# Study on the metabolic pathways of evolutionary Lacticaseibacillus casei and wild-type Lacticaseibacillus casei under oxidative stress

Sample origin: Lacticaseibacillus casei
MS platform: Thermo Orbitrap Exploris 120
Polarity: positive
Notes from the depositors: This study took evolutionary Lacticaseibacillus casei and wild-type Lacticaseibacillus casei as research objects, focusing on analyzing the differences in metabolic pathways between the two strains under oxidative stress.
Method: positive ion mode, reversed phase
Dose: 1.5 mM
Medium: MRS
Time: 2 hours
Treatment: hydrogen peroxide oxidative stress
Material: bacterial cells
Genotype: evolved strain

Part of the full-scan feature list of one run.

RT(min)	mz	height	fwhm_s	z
6.47	744.492	4.0e6	15	1
6.47	700.466	3.0e6	13	-
6.48	556.442	7.8e6	3	1
6.48	767.007	3.8e6	13	-
6.48	611.185	3.3e6	56	-
6.48	722.479	3.3e6	15	2
6.48	746.969	3.2e6	13	1
6.48	561.397	3.2e6	2	1
6.48	724.956	3.0e6	12	2
6.50	512.415	7.5e6	3	1
6.50	517.371	3.1e6	3	1
6.51	468.389	6.7e6	3	1
6.52	299.258	7.7e6	6	1
6.52	473.345	4.0e6	3	1
6.52	429.318	5.3e6	2	1
6.52	610.184	5.6e6	58	-
6.52	424.363	5.5e6	3	1
6.53	380.337	3.9e6	2	1
6.53	385.292	3.3e6	2	1
6.53	341.266	2.1e6	3	-
6.53	700.967	2.1e6	14	-
6.53	363.310	2.0e6	3	-
6.55	612.182	2.3e6	58	-
6.59	937.111	3.0e6	11	-
6.59	642.443	2.3e6	5	1
6.61	895.562	3.3e6	10	-
6.63	936.610	3.0e6	12	1
6.63	620.930	2.9e6	4	-
6.64	892.583	4.7e6	12	-
6.64	620.429	3.8e6	4	1
6.64	914.596	3.3e6	12	2
6.64	754.567	2.2e6	5	1
6.65	917.074	2.6e6	12	2
6.65	622.907	2.1e6	5	1
6.66	893.587	2.7e6	11	-
6.66	380.316	2.2e6	3	1
6.67	73.065	4.0e6	2	-
6.67	600.893	3.6e6	5	2
6.67	598.416	5.7e6	5	2
6.67	851.034	5.3e6	12	-
6.67	893.085	5.1e6	11	-
6.67	873.048	4.5e6	10	2
6.67	895.061	3.6e6	11	-
6.67	602.456	2.3e6	62	-
6.67	662.440	2.6e6	5	2
6.68	870.570	5.7e6	11	2
6.68	827.046	6.0e6	13	2
6.69	848.557	7.0e6	11	2
6.69	871.574	2.9e6	11	-
6.69	830.025	2.4e6	12	-
6.70	640.427	4.3e6	4	-
6.70	337.273	2.8e6	39	-
6.70	874.051	2.2e6	11	-
6.70	851.536	4.4e6	12	-
6.70	642.904	2.6e6	5	1
6.71	576.402	6.8e6	5	2
6.71	473.318	6.1e6	6	1
6.71	829.022	5.1e6	12	2
6.71	785.498	4.8e6	13	1
6.71	805.534	3.3e6	11	-
6.71	621.393	3.0e6	4	1
6.71	868.600	2.0e6	6	1
6.71	783.020	5.4e6	12	2
6.71	578.880	4.8e6	4	2
6.71	762.982	4.5e6	13	2
6.71	518.376	3.6e6	5	1
6.71	824.573	2.5e6	9	1
6.72	804.531	7.0e6	13	2
6.72	807.008	5.5e6	12	2
6.72	618.915	4.4e6	5	1
6.72	826.544	7.2e6	13	-
6.72	760.505	5.6e6	12	2
6.72	784.995	5.2e6	12	-
6.72	740.970	3.6e6	13	-
6.72	849.560	3.3e6	11	-
6.72	852.038	2.7e6	9	-
6.72	780.547	2.6e6	7	-
6.73	718.956	2.9e6	13	1
6.73	808.012	2.3e6	12	-
6.74	761.508	2.2e6	13	-
6.74	300.289	2.4e6	4	1
6.74	642.443	2.0e6	4	2
6.75	575.389	2.1e6	5	-
6.75	557.368	3.2e6	11	-
6.76	620.429	3.0e6	4	2
6.76	570.457	2.8e6	8	-
6.76	719.458	2.3e6	13	-
6.76	553.377	2.2e6	5	-
6.76	696.943	2.1e6	11	-
6.77	782.518	7.2e6	12	-
6.77	738.994	3.6e6	12	1
6.77	741.473	3.6e6	12	1
6.77	526.431	3.2e6	8	-
6.77	716.981	3.0e6	12	-
6.77	736.517	2.3e6	6	1
6.79	598.416	4.0e6	5	2
6.79	716.479	3.4e6	14	-
6.79	684.453	2.5e6	3	2
6.79	738.492	4.6e6	14	1
6.79	600.893	2.3e6	5	-
6.80	662.440	3.9e6	3	2
6.80	482.405	2.9e6	7	-
6.80	428.316	2.4e6	3	1
6.80	697.446	2.2e6	11	-
6.81	664.917	2.4e6	3	2
6.81	438.379	2.7e6	8	1
6.81	600.432	2.5e6	5	1
6.81	443.334	2.2e6	8	-
6.82	640.427	6.7e6	3	2
6.82	642.904	4.2e6	3	2
6.82	554.390	8.1e6	5	1
6.83	556.867	5.1e6	9	-
6.83	618.413	1.1e7	3	2
6.83	620.891	6.8e6	3	2
6.84	534.854	6.2e6	9	2
6.84	694.465	2.3e6	15	-
6.84	532.376	7.5e6	8	2
6.85	596.400	1.4e7	3	2
6.85	598.878	1.0e7	3	2
6.85	394.331	5.2e6	3	1
6.85	580.896	2.1e6	4	-
6.86	601.356	2.4e6	4	2
6.86	578.418	3.8e6	4	2
6.87	579.342	3.0e6	3	2
6.88	576.865	1.3e7	3	2
6.88	512.841	5.8e6	6	2
6.88	510.363	5.0e6	6	2
6.88	89.507	4.7e6	74	-
6.88	642.443	2.9e6	3	2
6.88	565.874	2.4e6	3	2
6.88	958.667	9.2e6	7	1
6.88	963.622	4.6e6	5	1
6.89	464.358	6.6e6	3	1
6.89	557.329	4.2e6	3	2
6.89	620.429	3.9e6	3	2
6.89	543.861	3.2e6	3	2
6.90	469.313	5.6e6	3	1
6.90	622.907	2.4e6	3	2
6.90	88.076	7.9e6	108	-
6.91	532.839	1.4e7	3	2
6.91	530.361	1.3e7	3	2
6.91	556.405	4.4e6	4	2
6.91	535.316	4.0e6	3	2
6.91	558.883	3.2e6	4	2
6.91	521.847	2.6e6	3	2
6.91	914.641	1.3e7	6	-
6.91	598.416	6.6e6	3	2
6.92	510.826	7.4e6	3	2
6.92	600.893	4.3e6	3	2
6.92	916.647	2.1e6	5	1
6.92	998.662	5.4e6	3	1
6.92	508.348	3.7e6	3	2
6.92	513.303	3.3e6	2	2
6.93	499.835	2.4e6	3	2
6.93	124.087	9.3e6	71	-
6.93	576.403	9.2e6	3	2
6.93	110.020	7.4e6	74	-
6.93	578.880	5.5e6	3	2
6.93	73.717	2.4e6	56	-
6.94	78.724	2.3e6	38	-
6.95	617.514	7.8e6	38	1
6.95	693.564	6.4e6	25	1
6.95	590.456	4.4e6	49	-
6.95	723.486	4.0e6	47	1
6.95	618.451	2.9e6	45	-
6.95	599.503	2.7e6	47	-
6.95	75.609	2.3e6	39	-
6.95	656.618	2.1e6	54	-
6.95	534.392	4.4e6	4	2
6.95	763.518	4.2e6	7	1
6.95	545.876	2.2e6	3	2
6.96	556.867	7.9e6	3	2
6.96	536.870	2.9e6	5	2
6.96	554.390	1.3e7	3	2
6.96	313.274	3.5e6	88	-
6.96	688.608	3.3e6	62	1
6.96	618.487	3.0e6	52	1
6.96	682.634	2.8e6	61	-
6.96	938.643	2.7e6	3	1
6.97	523.863	2.7e6	3	1
6.97	537.332	2.4e6	3	2
6.98	534.854	1.0e7	3	2
6.98	894.618	2.9e6	3	1
6.98	849.557	2.1e6	3	-
6.98	514.857	2.4e6	6	2
6.98	512.379	2.3e6	3	1
6.99	510.363	7.2e6	4	2
6.99	524.365	2.0e6	3	-
6.99	512.841	8.8e6	3	2
6.99	501.850	2.8e6	3	2
6.99	515.319	2.7e6	4	1
7.00	850.591	3.0e6	3	1
7.01	778.531	1.3e7	4	1
7.01	302.196	4.9e6	3	1
7.01	246.134	3.7e6	2	-
7.02	806.565	2.3e6	3	1
7.02	963.623	1.1e7	3	1
7.02	784.490	8.6e6	3	1
7.03	739.460	1.4e7	3	1
7.03	734.505	8.2e6	3	1
